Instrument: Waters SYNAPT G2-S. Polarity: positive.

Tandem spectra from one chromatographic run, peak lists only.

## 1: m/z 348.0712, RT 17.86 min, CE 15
{"peaks": [[117.9053, 206], [127.8828, 141], [136.0623, 999], [164.0618, 168], [184.8253, 195], [185.8933, 185], [196.8704, 179], [204.8325, 882], [204.8394, 350], [217.8232, 152], [222.8415, 152], [226.8167, 185], [228.8030, 212], [229.8573, 132], [244.1976, 119], [249.8330, 126], [259.8501, 130], [266.8304, 191], [267.8388, 129], [285.8308, 195], [298.8494, 125], [309.8529, 136]]}

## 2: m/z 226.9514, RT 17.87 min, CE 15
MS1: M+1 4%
{"peaks": [[135.0369, 541], [156.0746, 999]]}

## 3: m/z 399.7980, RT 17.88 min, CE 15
{"peaks": [[100.9691, 411], [180.9003, 568], [191.7978, 490], [214.8308, 529], [224.8824, 470], [243.0174, 999], [247.8051, 431], [252.8485, 470], [262.7936, 450], [276.0220, 646], [276.2907, 568], [278.9270, 509], [282.2925, 529], [287.7757, 705], [298.8006, 411], [300.8138, 725], [302.3705, 666], [317.7741, 548], [318.7578, 646], [327.8130, 646], [335.8321, 431], [355.8055, 392]]}

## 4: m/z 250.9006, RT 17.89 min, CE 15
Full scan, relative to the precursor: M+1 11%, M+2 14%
{"peaks": [[116.9309, 628], [132.9079, 571], [149.9062, 856], [150.9165, 514], [162.0460, 400], [177.0701, 628], [186.8826, 999]]}

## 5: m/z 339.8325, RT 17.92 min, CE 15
{"peaks": [[132.9095, 773], [137.0368, 731], [150.9138, 439], [153.0215, 999], [157.0535, 439], [165.0687, 392], [165.8710, 543], [187.8371, 439], [193.0195, 543], [208.9765, 397], [211.0600, 459], [231.1394, 397], [235.1002, 501], [235.8682, 439], [235.8781, 379], [255.0513, 376], [260.0404, 647], [265.8298, 564], [271.0574, 731], [278.8249, 397], [285.7982, 351], [304.8011, 689]]}

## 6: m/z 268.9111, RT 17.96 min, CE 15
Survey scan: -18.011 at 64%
{"peaks": [[146.8913, 634], [160.8839, 792], [178.9259, 370], [209.8694, 924], [211.8795, 999], [214.8280, 555]]}

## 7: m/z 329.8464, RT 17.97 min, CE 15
{"peaks": [[132.9015, 472], [140.9174, 999], [148.1195, 436], [155.0614, 318], [170.9257, 509], [183.8987, 281], [185.8753, 236], [189.8321, 245], [197.1324, 372], [200.1627, 227], [218.8240, 281], [220.8787, 345], [222.0019, 381], [232.8301, 409], [249.8324, 547], [250.8853, 236], [269.8327, 309], [270.8430, 418], [285.8504, 318], [287.8418, 230], [287.8481, 334], [293.8195, 263]]}

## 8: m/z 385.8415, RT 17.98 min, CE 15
{"peaks": [[136.9340, 250], [180.9160, 287], [180.9725, 500], [185.8902, 287], [210.8548, 518], [212.8562, 302], [249.8305, 509], [254.8395, 694], [254.9727, 250], [262.7807, 472], [262.8038, 268], [272.8575, 240], [276.8258, 409], [279.8403, 240], [279.8513, 260], [289.3140, 342], [300.8538, 305], [302.8489, 278], [307.7866, 314], [323.8305, 999], [340.7857, 259], [369.8380, 278]]}

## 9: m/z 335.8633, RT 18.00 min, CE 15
{"peaks": [[165.0660, 593], [165.9714, 765], [176.8229, 446], [185.8287, 999], [187.8266, 850], [188.0166, 744], [188.8325, 510], [188.8551, 531], [189.8403, 446], [205.8354, 765], [207.9070, 485], [220.0214, 723], [232.8773, 404], [245.8796, 468], [253.8251, 468], [268.3241, 425], [271.8512, 531], [278.0882, 786], [279.9604, 489], [280.3006, 574], [290.1001, 935], [304.1758, 468]]}

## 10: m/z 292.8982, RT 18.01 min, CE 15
{"peaks": [[109.0337, 477], [132.9024, 973], [132.9137, 340], [152.0604, 363], [162.9100, 636], [166.0334, 769], [177.8649, 363], [192.8735, 999], [192.8844, 363], [195.1149, 500], [201.8602, 522], [204.8867, 613], [205.8795, 431], [206.9057, 840], [208.9830, 590], [209.8687, 545], [254.8420, 318], [258.8963, 477]]}

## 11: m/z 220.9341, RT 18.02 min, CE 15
{"peaks": [[119.7013, 999], [189.0533, 949], [205.8622, 699]]}

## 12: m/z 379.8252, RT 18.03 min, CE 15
{"peaks": [[128.8948, 592], [148.0626, 555], [187.7872, 740], [196.8848, 814], [204.8354, 407], [212.8345, 759], [239.0641, 462], [244.8147, 629], [249.8547, 703], [260.8764, 426], [264.8329, 500], [273.8254, 592], [276.8050, 444], [289.8619, 870], [292.7939, 481], [293.7886, 481], [296.8181, 666], [299.1897, 426], [299.8384, 444], [312.0736, 999], [316.8030, 611], [341.8098, 555]]}

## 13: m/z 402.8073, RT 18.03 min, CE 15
{"peaks": [[184.8422, 774], [245.8450, 624], [253.8886, 999], [255.8495, 724], [256.8465, 724], [262.8038, 749], [263.0971, 475], [264.8031, 774], [268.8319, 674], [270.9403, 548], [275.1557, 575], [276.8226, 524], [288.7653, 475], [290.8936, 774], [308.9284, 899], [310.7980, 599], [320.7530, 799], [328.7722, 549], [329.8068, 475], [338.8019, 649], [361.7789, 524], [362.8740, 500]]}

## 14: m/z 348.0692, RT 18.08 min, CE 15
{"peaks": [[144.8693, 334], [153.0931, 293], [159.0674, 575], [185.8367, 394], [204.0490, 363], [204.8294, 631], [204.8382, 443], [205.8333, 999], [222.8434, 444], [233.8250, 313], [234.9306, 605], [235.1634, 363], [240.8410, 323], [247.8170, 293], [249.8325, 565], [250.8268, 373], [266.7955, 353], [266.8382, 313], [266.8442, 426], [270.0381, 313], [274.8286, 323], [290.8498, 363]]}

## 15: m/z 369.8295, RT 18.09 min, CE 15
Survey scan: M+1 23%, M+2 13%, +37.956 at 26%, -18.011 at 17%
{"peaks": [[147.9925, 333], [166.9442, 577], [201.8478, 444], [204.8308, 333], [206.8225, 333], [206.8720, 511], [220.0859, 666], [234.8420, 999], [238.7990, 444], [244.7891, 333], [251.8313, 444], [276.8309, 377], [280.8028, 400], [284.8864, 355], [287.7924, 755], [295.9823, 932], [304.8490, 400], [305.8343, 466], [311.8026, 644], [322.2466, 355], [349.1734, 466], [354.8024, 666]]}

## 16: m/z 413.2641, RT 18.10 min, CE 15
{"peaks": [[148.0831, 464], [162.8513, 309], [163.1887, 416], [178.9420, 380], [202.8400, 583], [233.8518, 345], [249.8081, 333], [260.7727, 309], [262.8623, 392], [263.7732, 488], [264.7969, 440], [265.8037, 677], [266.7959, 392], [278.7994, 309], [281.8034, 309], [301.1414, 999], [329.8057, 392], [340.7787, 392], [355.7955, 706], [355.8080, 507], [357.8076, 547], [399.8060, 523]]}

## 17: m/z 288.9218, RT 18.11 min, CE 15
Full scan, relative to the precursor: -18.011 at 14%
{"peaks": [[123.1075, 591], [157.9148, 762], [159.8749, 443], [162.9431, 443], [170.8682, 345], [183.8926, 493], [186.0065, 813], [201.0848, 640], [206.8732, 394], [211.8718, 373], [211.8808, 759], [212.8744, 788], [213.8642, 564], [214.8305, 591], [217.8592, 370], [228.8887, 665], [229.8717, 999], [229.8782, 587], [230.8324, 542], [231.8271, 566], [238.8722, 468], [246.8993, 542]]}

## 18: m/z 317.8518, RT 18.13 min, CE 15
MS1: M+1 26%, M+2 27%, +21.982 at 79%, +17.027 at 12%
{"peaks": [[148.0607, 579], [168.9276, 736], [172.9299, 522], [192.8722, 473], [195.8365, 394], [195.8689, 526], [195.9095, 421], [196.2392, 841], [207.8630, 473], [209.8390, 447], [212.8394, 473], [215.8375, 394], [223.8272, 500], [233.8618, 999], [238.8902, 421], [240.9023, 500], [252.8306, 841], [260.8354, 394], [262.8622, 841], [299.8328, 473], [299.9009, 605], [315.1540, 815]]}

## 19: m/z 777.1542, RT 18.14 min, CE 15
{"peaks": [[189.0623, 545], [220.9339, 327], [228.1452, 436], [385.0551, 472], [438.8053, 345], [485.6957, 381], [565.7022, 345], [566.5909, 618], [568.7313, 999], [575.5006, 363], [598.3141, 436], [619.6823, 454], [633.5912, 545], [646.7052, 472], [647.6575, 400], [649.9517, 618], [675.6169, 468], [675.6310, 400], [692.6852, 381], [714.6746, 563], [721.5477, 400], [733.6008, 418]]}

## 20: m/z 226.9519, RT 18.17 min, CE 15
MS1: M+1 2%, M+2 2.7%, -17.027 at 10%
{"peaks": [[123.8034, 999]]}

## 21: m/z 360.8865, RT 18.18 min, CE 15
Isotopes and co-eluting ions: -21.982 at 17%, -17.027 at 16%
{"peaks": [[135.9182, 262], [158.9264, 387], [159.0538, 297], [180.8912, 287], [198.8271, 250], [203.0511, 425], [206.9003, 999], [217.1045, 337], [224.9115, 462], [226.9120, 662], [228.8167, 275], [229.8456, 287], [237.8845, 400], [244.8671, 262], [251.8665, 492], [251.8725, 334], [255.9964, 287], [260.0025, 262], [317.0342, 375], [319.8695, 262], [322.7575, 337], [331.3029, 375]]}

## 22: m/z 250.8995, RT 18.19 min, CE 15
{"peaks": [[122.9502, 739], [134.9398, 739], [184.8904, 999], [188.8334, 912]]}

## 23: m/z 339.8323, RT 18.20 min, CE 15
{"peaks": [[132.0686, 455], [141.9624, 441], [164.8691, 442], [171.8590, 807], [182.8544, 461], [189.8444, 634], [190.8668, 653], [191.0390, 403], [192.8738, 596], [195.8293, 423], [198.8275, 442], [204.0136, 442], [204.8328, 999], [206.8497, 634], [208.8567, 672], [225.9165, 442], [233.8286, 423], [236.8911, 615], [264.7983, 644], [282.8133, 480], [292.0932, 864], [326.9659, 538]]}

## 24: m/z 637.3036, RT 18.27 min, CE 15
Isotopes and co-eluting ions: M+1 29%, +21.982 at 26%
{"peaks": [[136.0643, 488], [158.9641, 929], [254.9310, 743], [338.7985, 604], [339.0961, 581], [346.7749, 883], [362.1161, 558], [397.7723, 627], [413.8866, 511], [426.8352, 558], [436.2106, 720], [443.6628, 720], [476.7245, 511], [479.7979, 534], [505.6854, 627], [526.7368, 720], [550.6071, 813], [556.0185, 534], [569.6931, 511], [573.6464, 999], [590.7532, 627], [604.6614, 558]]}

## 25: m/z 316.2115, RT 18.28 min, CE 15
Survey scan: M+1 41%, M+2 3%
{"peaks": [[180.9099, 484], [182.8782, 818], [186.8798, 575], [190.1985, 424], [194.8193, 787], [195.8782, 515], [198.9065, 636], [206.8284, 636], [207.8411, 515], [213.8864, 575], [228.8955, 484], [232.8687, 484], [248.8449, 696], [248.8780, 818], [259.8183, 696], [269.8309, 696], [282.8802, 999], [299.8159, 605]]}

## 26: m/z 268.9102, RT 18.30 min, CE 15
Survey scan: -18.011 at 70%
{"peaks": [[104.0963, 511], [107.0853, 883], [149.1704, 372], [149.9024, 627], [166.0015, 999], [195.9604, 906], [206.9660, 532], [207.9324, 418], [212.8842, 389], [227.8846, 418], [250.9020, 790]]}

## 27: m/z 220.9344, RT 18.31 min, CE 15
{"peaks": [[133.9073, 538], [145.8567, 999]]}

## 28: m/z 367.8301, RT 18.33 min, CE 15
{"peaks": [[105.0816, 391], [107.0587, 278], [120.9660, 200], [126.0261, 233], [140.8383, 200], [152.8127, 999], [168.0857, 209], [171.8558, 226], [191.8458, 217], [193.9100, 200], [226.9967, 235], [239.9037, 235], [242.7906, 434], [246.1686, 226], [264.8058, 238], [269.1644, 235], [278.8001, 304], [283.8176, 191], [289.7952, 287], [295.8206, 217], [309.7975, 478], [311.7936, 235]]}

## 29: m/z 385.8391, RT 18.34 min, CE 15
{"peaks": [[100.9124, 948], [122.9499, 743], [152.1509, 871], [180.8956, 819], [185.8338, 563], [195.8836, 699], [204.8868, 589], [210.8480, 999], [252.9419, 589], [274.8687, 666], [277.8333, 512], [284.2855, 743], [294.8352, 589], [294.8546, 717], [298.8016, 563], [302.8414, 512], [308.7998, 794], [320.8660, 538], [323.8258, 615], [326.8140, 666], [329.8071, 743], [345.2087, 538]]}

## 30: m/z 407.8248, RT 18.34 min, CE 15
{"peaks": [[189.8675, 285], [236.8594, 409], [239.8727, 272], [255.7518, 421], [257.8239, 285], [257.9373, 371], [264.8018, 999], [270.8038, 359], [276.8269, 594], [278.8327, 384], [295.8348, 297], [298.7997, 507], [298.8092, 421], [308.8049, 260], [310.2874, 619], [320.8282, 297], [325.7991, 359], [326.7942, 272], [326.8071, 433], [329.8155, 582], [343.8050, 433], [346.8142, 433]]}

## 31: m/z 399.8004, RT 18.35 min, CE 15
{"peaks": [[161.0702, 450], [165.9912, 492], [220.8632, 728], [248.7971, 514], [248.8244, 999], [248.8289, 513], [251.8210, 599], [255.8706, 557], [276.8246, 814], [280.7931, 749], [283.8674, 492], [292.8005, 642], [299.7576, 792], [299.8481, 514], [311.9369, 621], [316.7659, 557], [318.7638, 792], [333.7686, 492], [335.7785, 985], [339.8290, 492], [356.7957, 471], [357.8451, 599]]}

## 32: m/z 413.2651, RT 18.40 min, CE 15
{"peaks": [[109.0479, 999], [110.9776, 476], [184.0214, 602], [191.8764, 428], [205.8358, 546], [212.8618, 476], [215.8474, 650], [239.8521, 793], [258.8466, 698], [260.7841, 587], [265.8119, 745], [281.8020, 729], [282.9538, 444], [293.8811, 872], [296.8277, 523], [306.3278, 412], [309.8025, 679], [318.9279, 444], [346.2381, 571], [355.8217, 444], [357.8831, 476], [407.3215, 539]]}

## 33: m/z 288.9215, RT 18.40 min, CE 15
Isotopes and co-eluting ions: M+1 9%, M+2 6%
{"peaks": [[116.9129, 764], [122.9486, 617], [140.9196, 441], [144.8649, 441], [184.8584, 470], [194.8743, 500], [202.8893, 705], [211.8729, 411], [213.8482, 617], [219.8966, 470], [225.1342, 558], [229.8803, 441], [231.8603, 676], [232.8251, 411], [240.8367, 999], [265.2174, 441]]}

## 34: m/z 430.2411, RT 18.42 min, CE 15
{"peaks": [[112.0909, 651], [200.1157, 627], [224.2142, 581], [232.0305, 743], [238.8957, 859], [254.8437, 837], [274.0430, 790], [278.9381, 604], [280.7598, 906], [286.8856, 883], [294.9010, 837], [321.7604, 743], [323.7668, 581], [329.8036, 720], [330.8059, 999], [335.7156, 743], [343.0146, 651], [346.8224, 581], [350.0747, 651], [385.8291, 767], [392.0119, 651], [404.8587, 581]]}

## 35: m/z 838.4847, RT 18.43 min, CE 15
{"peaks": [[205.1897, 395], [253.8678, 624], [542.8769, 479], [550.2158, 999], [556.3425, 958], [588.6988, 624], [597.6282, 395], [610.5653, 458], [630.6235, 458], [635.6334, 416], [655.2930, 603], [664.4495, 770], [676.9648, 395], [678.1987, 583], [680.7452, 437], [695.0181, 458], [707.7809, 479], [712.5485, 437], [741.5706, 437], [743.5920, 437], [754.7783, 437], [758.7959, 770]]}

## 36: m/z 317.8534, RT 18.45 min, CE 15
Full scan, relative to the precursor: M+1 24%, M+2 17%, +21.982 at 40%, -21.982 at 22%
{"peaks": [[115.9578, 717], [116.9425, 410], [118.1274, 384], [133.0652, 692], [153.0696, 487], [155.8914, 589], [159.1366, 434], [170.8668, 999], [172.1247, 922], [173.1096, 410], [173.8696, 410], [177.0875, 612], [178.9009, 406], [180.8972, 410], [191.8252, 948], [193.8949, 459], [212.8544, 768], [233.8412, 640], [255.8461, 512], [273.2005, 692], [278.8542, 512], [283.2473, 563]]}

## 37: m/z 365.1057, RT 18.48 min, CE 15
{"peaks": [[112.9882, 331], [128.8932, 503], [132.9904, 676], [144.9301, 633], [173.0727, 503], [174.0843, 343], [175.0115, 402], [202.8395, 345], [203.1473, 302], [204.8328, 486], [220.9340, 560], [233.8579, 417], [245.8462, 374], [248.8399, 331], [254.8158, 359], [257.8566, 402], [281.8622, 345], [283.7952, 345], [288.3207, 747], [289.8376, 999], [289.8471, 295], [325.3152, 589]]}

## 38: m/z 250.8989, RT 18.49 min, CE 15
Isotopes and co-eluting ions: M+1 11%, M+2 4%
{"peaks": [[116.9318, 378], [135.0652, 999], [192.8992, 459], [194.8852, 539]]}

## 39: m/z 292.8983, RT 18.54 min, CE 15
{"peaks": [[103.0570, 261], [107.0188, 230], [122.1059, 461], [133.1028, 292], [134.9043, 707], [159.0821, 246], [164.9166, 307], [174.1369, 692], [184.8826, 338], [186.8868, 461], [190.0316, 476], [190.9221, 261], [191.0938, 230], [192.8731, 999], [195.0248, 338], [199.8299, 246], [209.8744, 307], [209.8815, 230], [210.1162, 476], [211.8872, 384], [222.8418, 661], [234.9895, 230]]}

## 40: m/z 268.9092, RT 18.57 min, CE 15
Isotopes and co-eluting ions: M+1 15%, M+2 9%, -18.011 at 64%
{"peaks": [[104.8750, 535], [128.8721, 500], [171.1058, 535], [191.8240, 714], [206.9189, 785], [210.8811, 606], [227.9236, 678], [250.8293, 999]]}

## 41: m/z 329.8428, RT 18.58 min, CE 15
{"peaks": [[111.8694, 312], [132.9087, 261], [143.0843, 343], [144.9291, 302], [160.1637, 219], [185.8575, 385], [187.8268, 395], [195.8427, 416], [204.8416, 229], [217.8405, 833], [218.8793, 217], [230.9033, 427], [240.8788, 437], [243.9922, 375], [246.8706, 395], [249.8106, 583], [249.8310, 999], [266.8370, 427], [267.8426, 702], [287.8472, 843], [306.8557, 208], [310.8000, 270]]}

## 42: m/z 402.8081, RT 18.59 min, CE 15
{"peaks": [[144.9261, 860], [224.9129, 575], [230.9149, 440], [232.8369, 956], [236.9500, 420], [257.8145, 401], [264.8018, 999], [272.9477, 401], [285.8228, 401], [288.7603, 574], [288.8448, 382], [300.2909, 420], [310.8004, 459], [326.8061, 497], [332.7776, 382], [340.7964, 535], [340.8242, 440], [343.8492, 401], [364.8097, 459], [373.2674, 497], [390.6768, 459], [391.7939, 535]]}

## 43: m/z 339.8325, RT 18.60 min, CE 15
{"peaks": [[100.9670, 400], [171.8563, 452], [206.9031, 380], [217.8598, 357], [221.8348, 595], [225.9125, 595], [226.9123, 476], [234.2060, 571], [237.8324, 712], [242.8706, 690], [251.8502, 523], [253.8504, 428], [264.7939, 357], [264.8245, 380], [264.8700, 999], [270.0517, 380], [274.0610, 380], [274.8323, 476], [279.8952, 428], [282.8023, 570], [298.8592, 380], [316.8554, 809]]}

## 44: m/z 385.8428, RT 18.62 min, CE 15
{"peaks": [[128.0690, 444], [140.1808, 619], [180.9091, 428], [184.8874, 698], [195.8857, 460], [222.9070, 380], [224.9121, 634], [236.8021, 444], [252.2650, 444], [252.8520, 396], [254.8407, 999], [264.8067, 444], [268.0540, 380], [277.8388, 698], [281.7975, 396], [295.8307, 380], [301.8296, 460], [313.8551, 460], [317.8495, 412], [322.8315, 602], [323.8218, 444], [361.8807, 682]]}

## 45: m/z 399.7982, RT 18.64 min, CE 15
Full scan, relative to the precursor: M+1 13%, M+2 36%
{"peaks": [[111.9972, 931], [147.0827, 555], [189.1313, 436], [190.9819, 713], [240.8632, 416], [249.8341, 999], [276.8291, 594], [285.0442, 574], [285.8575, 436], [286.9558, 436], [288.7698, 713], [289.8022, 455], [295.8084, 436], [304.8069, 515], [307.7963, 416], [323.7786, 436], [325.7990, 574], [335.7870, 475], [344.8187, 614], [355.8118, 535], [365.7578, 455], [386.9572, 455]]}

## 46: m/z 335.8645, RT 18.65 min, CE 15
{"peaks": [[127.8878, 545], [173.8765, 522], [185.9947, 748], [206.8212, 500], [206.9015, 659], [207.8391, 500], [224.8691, 474], [226.8964, 477], [232.8233, 545], [234.8486, 477], [238.9609, 590], [248.2586, 863], [250.9131, 749], [277.8701, 855], [278.8323, 999], [278.8441, 885], [280.8250, 590], [290.8042, 659], [299.8136, 545], [299.8380, 477], [308.9099, 749], [328.8860, 477]]}

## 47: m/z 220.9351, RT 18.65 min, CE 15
{"peaks": [[119.0470, 999]]}

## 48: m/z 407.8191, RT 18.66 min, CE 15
{"peaks": [[123.9955, 382], [141.9689, 333], [190.0434, 450], [195.7710, 366], [230.0111, 400], [241.8602, 400], [244.8946, 433], [245.8258, 566], [249.9170, 350], [257.7688, 398], [278.8733, 516], [280.7955, 383], [298.8081, 383], [303.7929, 400], [305.7773, 400], [310.7922, 350], [313.9713, 383], [326.8015, 999], [356.0652, 433], [365.8271, 466], [372.8064, 566], [387.1336, 549]]}

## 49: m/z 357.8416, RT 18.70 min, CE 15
{"peaks": [[119.0601, 999], [132.0578, 428], [140.9124, 528], [147.0009, 591], [151.9762, 466], [152.0355, 670], [162.9395, 428], [209.9099, 795], [214.8818, 467], [222.0025, 469], [224.8331, 408], [238.8683, 488], [248.8318, 632], [250.8405, 408], [252.8676, 408], [267.1263, 612], [277.8333, 693], [284.7839, 571], [289.8435, 510], [298.1931, 816], [299.7898, 591], [329.8492, 449]]}

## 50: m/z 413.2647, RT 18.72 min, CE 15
{"peaks": [[136.0619, 459], [136.9299, 411], [204.8301, 461], [205.1464, 461], [245.0555, 430], [256.8481, 997], [265.8075, 999], [274.8637, 415], [281.8174, 446], [286.8198, 645], [290.7699, 507], [298.9492, 476], [301.8419, 522], [311.8159, 676], [314.2659, 538], [323.8298, 538], [326.8078, 415], [327.8065, 497], [336.7579, 415], [350.7575, 446], [355.2973, 492], [355.8015, 446]]}

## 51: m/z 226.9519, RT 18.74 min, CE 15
{"peaks": [[152.9207, 839], [156.0385, 799], [194.4767, 999]]}

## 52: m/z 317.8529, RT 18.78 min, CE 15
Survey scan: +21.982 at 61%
{"peaks": [[114.0927, 999], [145.8768, 394], [167.9341, 758], [175.0864, 360], [181.0652, 599], [186.9198, 480], [191.8276, 300], [193.9087, 320], [198.8021, 300], [209.8772, 639], [211.8459, 280], [230.8747, 300], [239.8754, 539], [247.8862, 679], [248.8647, 639], [254.8435, 380], [258.8367, 300], [259.3118, 599], [263.2919, 300], [274.8251, 420], [276.8654, 380]]}

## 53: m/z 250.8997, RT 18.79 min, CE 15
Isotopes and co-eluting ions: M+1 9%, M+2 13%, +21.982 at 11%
{"peaks": [[116.9319, 571], [152.0463, 761], [156.9753, 856], [186.9138, 999], [208.8625, 357], [217.9411, 547]]}

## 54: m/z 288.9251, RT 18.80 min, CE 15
{"peaks": [[114.8974, 435], [132.9043, 233], [132.9080, 931], [144.8655, 383], [144.8698, 448], [156.8645, 487], [156.8876, 435], [184.8848, 538], [186.9078, 359], [191.8598, 359], [191.8676, 384], [192.8540, 999], [223.8331, 359], [228.8825, 487], [230.8828, 640], [232.9151, 666], [233.8345, 435], [242.8947, 410], [250.8841, 435]]}

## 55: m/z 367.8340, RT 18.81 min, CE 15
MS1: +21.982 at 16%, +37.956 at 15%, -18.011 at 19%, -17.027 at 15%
{"peaks": [[121.9733, 649], [151.9915, 649], [159.8930, 524], [174.8404, 475], [196.8932, 475], [209.8688, 573], [210.8489, 500], [215.8851, 624], [222.8481, 524], [236.8829, 495], [249.8452, 774], [252.9527, 874], [258.8683, 475], [263.8289, 674], [266.8228, 674], [282.8907, 549], [285.7871, 549], [289.8397, 999], [291.8112, 774], [309.7986, 799], [310.7963, 724], [328.8073, 624]]}

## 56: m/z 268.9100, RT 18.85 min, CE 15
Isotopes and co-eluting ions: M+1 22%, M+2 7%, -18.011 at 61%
{"peaks": [[114.0232, 383], [118.9267, 298], [131.0747, 340], [135.0034, 468], [150.9689, 723], [171.8553, 340], [177.9086, 319], [184.8874, 999], [187.8577, 298], [189.8715, 383], [190.8773, 383], [196.9719, 510], [204.8994, 404], [207.0258, 360], [209.8694, 653], [209.8746, 223], [210.8838, 340], [211.8625, 489], [227.8136, 383]]}

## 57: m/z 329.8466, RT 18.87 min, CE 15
{"peaks": [[113.9750, 398], [130.8860, 334], [158.9282, 604], [178.0701, 385], [189.8354, 308], [190.8546, 385], [199.8377, 308], [200.8336, 617], [216.8951, 283], [217.8427, 999], [217.8548, 475], [218.8716, 539], [231.8223, 925], [232.8245, 514], [240.8802, 424], [249.8263, 577], [252.8514, 373], [268.8786, 283], [271.8475, 539], [286.8762, 424], [291.1360, 424], [293.8197, 630]]}

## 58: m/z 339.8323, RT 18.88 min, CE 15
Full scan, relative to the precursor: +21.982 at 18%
{"peaks": [[144.8637, 295], [172.8639, 490], [187.9999, 328], [189.8661, 999], [192.8313, 311], [195.9118, 426], [203.8494, 475], [204.8366, 426], [206.8980, 770], [221.8672, 393], [233.8646, 410], [249.8403, 606], [253.8278, 344], [255.9859, 295], [262.8004, 295], [267.2943, 377], [270.8574, 377], [274.8614, 360], [275.8660, 279], [278.8007, 344], [326.7910, 279], [326.9643, 393]]}

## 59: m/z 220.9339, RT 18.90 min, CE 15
{"peaks": [[132.9038, 772], [133.9117, 726], [143.8592, 818], [148.0680, 818], [159.0457, 999]]}

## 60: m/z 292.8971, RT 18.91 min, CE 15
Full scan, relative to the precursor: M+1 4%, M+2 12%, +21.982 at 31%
{"peaks": [[133.9011, 549], [169.8620, 999], [178.9173, 450], [188.9962, 599], [196.8981, 575], [197.9327, 400], [201.8405, 375], [207.1248, 350], [207.2176, 724], [209.8719, 375], [215.8806, 375], [221.7990, 446], [233.2874, 649], [259.0399, 524]]}
